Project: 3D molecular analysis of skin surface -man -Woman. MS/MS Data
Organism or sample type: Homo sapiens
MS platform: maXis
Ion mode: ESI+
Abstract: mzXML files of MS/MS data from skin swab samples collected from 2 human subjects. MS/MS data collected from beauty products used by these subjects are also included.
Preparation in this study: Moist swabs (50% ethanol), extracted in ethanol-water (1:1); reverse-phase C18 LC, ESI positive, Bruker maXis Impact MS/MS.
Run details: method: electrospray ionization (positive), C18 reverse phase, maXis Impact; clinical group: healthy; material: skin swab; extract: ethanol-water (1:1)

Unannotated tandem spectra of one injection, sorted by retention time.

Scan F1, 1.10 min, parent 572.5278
158.977	520
225.108	353
298.976	353
318.804	336
350.138	327
389.727	369
442.292	411
466.881	336
472.137	353
484.046	369
526.495	999
527.007	462
527.497	353
534.490	462

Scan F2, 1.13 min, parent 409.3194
131.005	378
160.144	512
182.087	403
183.101	798
188.076	512
203.082	445
205.093	411
218.178	613
230.862	395
284.987	420
318.971	395
374.013	403
384.239	462
409.325	999

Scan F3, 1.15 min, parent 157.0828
94.123	289
98.057	297
104.062	405
106.987	297
109.041	479
110.068	528
111.041	355
112.025	999
117.061	305
117.089	339
131.078	305
139.052	405
141.018	363
157.086	487

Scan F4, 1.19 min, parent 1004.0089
199.094	422
449.076	266
647.927	300
654.778	255
733.879	344
743.794	311
752.574	311
789.522	266
795.039	444
850.636	466
922.000	355
943.991	999
944.990	344
945.984	411

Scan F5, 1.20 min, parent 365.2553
102.094	766
109.099	477
142.124	533
155.050	522
160.142	910
161.140	488
232.155	999
262.233	488
268.800	511
275.840	522
284.944	533
327.216	522
331.108	488
343.261	666

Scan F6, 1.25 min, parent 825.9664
286.791	198
306.907	212
315.077	280
477.971	240
481.969	383
543.081	301
583.918	226
606.061	417
618.489	280
618.866	342
629.890	226
669.469	212
821.995	349
825.969	999

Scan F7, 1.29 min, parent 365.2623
114.092	117
142.121	377
160.134	107
167.046	117
213.091	122
216.140	104
232.064	148
232.154	640
263.001	99
268.066	96
314.356	180
327.341	125
348.085	138
365.264	999

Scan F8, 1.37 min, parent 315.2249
149.065	874
171.841	678
215.141	749
221.031	999
221.074	821
227.026	624
229.138	964
239.042	696
277.131	624
281.245	642
291.790	107
296.113	731

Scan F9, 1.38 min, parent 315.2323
125.094	513
125.132	351
163.050	351
175.022	333
194.996	342
199.150	504
223.091	369
224.088	396
225.239	369
253.076	369
279.235	432
290.167	342
306.074	333
315.228	999

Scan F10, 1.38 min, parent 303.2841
121.065	856
127.081	803
163.081	856
170.981	714
173.155	892
180.105	999
185.056	606
215.202	714
239.101	731
244.992	767
264.963	749
284.064	803
284.863	785
285.280	999

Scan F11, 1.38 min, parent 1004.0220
371.048	215
567.199	318
639.787	222
831.918	252
839.016	348
866.930	326
887.079	333
888.063	237
922.017	244
943.992	999
944.990	666
945.190	229
948.865	318
956.899	385

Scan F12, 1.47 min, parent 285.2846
95.085	624
98.104	583
112.031	902
115.033	638
117.941	805
125.132	790
145.049	680
153.128	610
173.161	610
181.154	624
192.984	707
225.114	652
229.218	999
233.205	610

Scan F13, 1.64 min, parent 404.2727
151.037	268
160.146	322
193.006	315
224.040	268
229.971	401
243.068	346
253.044	307
273.117	283
293.949	268
311.045	275
311.958	291
348.022	440
386.320	338
404.274	999

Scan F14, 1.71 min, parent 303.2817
107.924	796
112.029	999
131.001	536
159.909	579
165.056	536
203.110	521
209.075	478
225.066	767
244.040	608
285.278	478

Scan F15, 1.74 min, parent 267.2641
89.123	253
95.087	241
105.065	253
123.119	306
130.998	241
133.033	294
177.005	999
222.034	229
227.230	270
239.036	270
249.087	288
250.112	288
265.075	294
265.135	241

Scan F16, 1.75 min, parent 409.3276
81.900	269
124.112	233
130.155	197
142.126	215
160.138	175
178.018	202
206.059	188
214.954	184
219.179	197
244.099	197
251.028	206
341.251	197
386.414	269
409.326	999

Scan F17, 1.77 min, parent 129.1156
102.969	758
110.014	861
110.976	500
111.018	999
120.027	517

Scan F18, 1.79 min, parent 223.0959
130.057	172
131.000	190
138.063	172
147.000	164
164.967	168
172.117	181
178.015	172
181.047	202
198.065	237
204.058	159
207.093	155
215.205	181
221.092	241
223.096	999

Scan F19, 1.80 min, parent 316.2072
99.043	442
116.069	526
130.089	442
176.093	505
189.040	599
199.182	421
201.121	515
216.116	463
217.121	431
225.218	463
261.145	410
267.021	442
314.074	558
316.206	999

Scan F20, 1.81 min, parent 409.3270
116.107	119
140.039	97
156.946	97
160.135	92
163.101	175
188.843	100
218.180	189
228.091	105
240.157	100
276.242	130
314.319	133
339.213	108
374.198	100
409.327	999

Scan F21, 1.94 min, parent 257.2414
117.091	517
126.087	607
131.087	505
137.134	483
166.976	494
167.072	494
169.123	562
181.046	651
197.072	999
223.049	505
238.083	595
239.119	494
239.147	494
255.223	550

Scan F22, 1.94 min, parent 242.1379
126.044	733
130.161	899
133.042	816
141.984	782
156.005	616
195.110	733
199.066	733
201.045	999
213.062	682
223.103	649
225.141	682
227.005	716
227.041	782
239.126	782

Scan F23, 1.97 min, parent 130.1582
88.033	428
94.057	327
110.070	302
111.020	218
111.970	378
112.020	126
113.966	160
130.156	999

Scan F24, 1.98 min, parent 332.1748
116.073	559
151.978	516
158.050	537
159.088	526
164.982	709
172.115	559
190.024	591
199.108	537
212.122	601
224.141	612
243.136	548
291.172	569
315.154	999
330.197	913

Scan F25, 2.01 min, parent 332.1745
129.074	304
129.115	331
137.065	315
186.116	508
193.084	281
207.120	320
234.950	281
238.016	292
245.070	315
287.108	359
290.239	315
316.136	480
326.176	331
332.178	999

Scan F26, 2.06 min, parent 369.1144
145.102	360
167.072	344
171.093	360
189.035	377
209.219	385
223.046	467
223.094	401
248.011	401
279.029	377
317.118	426
321.121	483
334.902	434
367.175	426
369.115	999

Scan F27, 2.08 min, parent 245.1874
114.052	388
144.121	379
153.128	482
160.058	456
162.144	396
175.945	413
202.130	422
207.137	370
211.068	534
217.157	388
225.024	379
243.125	999
243.226	379
245.188	594

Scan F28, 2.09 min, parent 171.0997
100.044	675
109.064	378
109.889	540
110.976	540
112.008	648
126.030	580
128.984	661
129.020	823
141.046	635
151.044	554
155.075	661
155.099	391
169.053	554
171.099	999

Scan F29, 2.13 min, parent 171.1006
109.031	724
111.005	438
112.027	489
113.061	489
117.098	489
125.023	398
126.026	428
130.962	438
151.174	408
152.024	550
152.973	500
168.980	428
169.050	449
171.099	999

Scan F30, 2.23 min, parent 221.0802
112.989	754
118.916	683
121.068	859
133.093	911
134.862	701
139.124	859
169.025	771
174.126	806
175.072	999
183.034	929
184.104	683
195.027	859
218.982	859
219.058	999
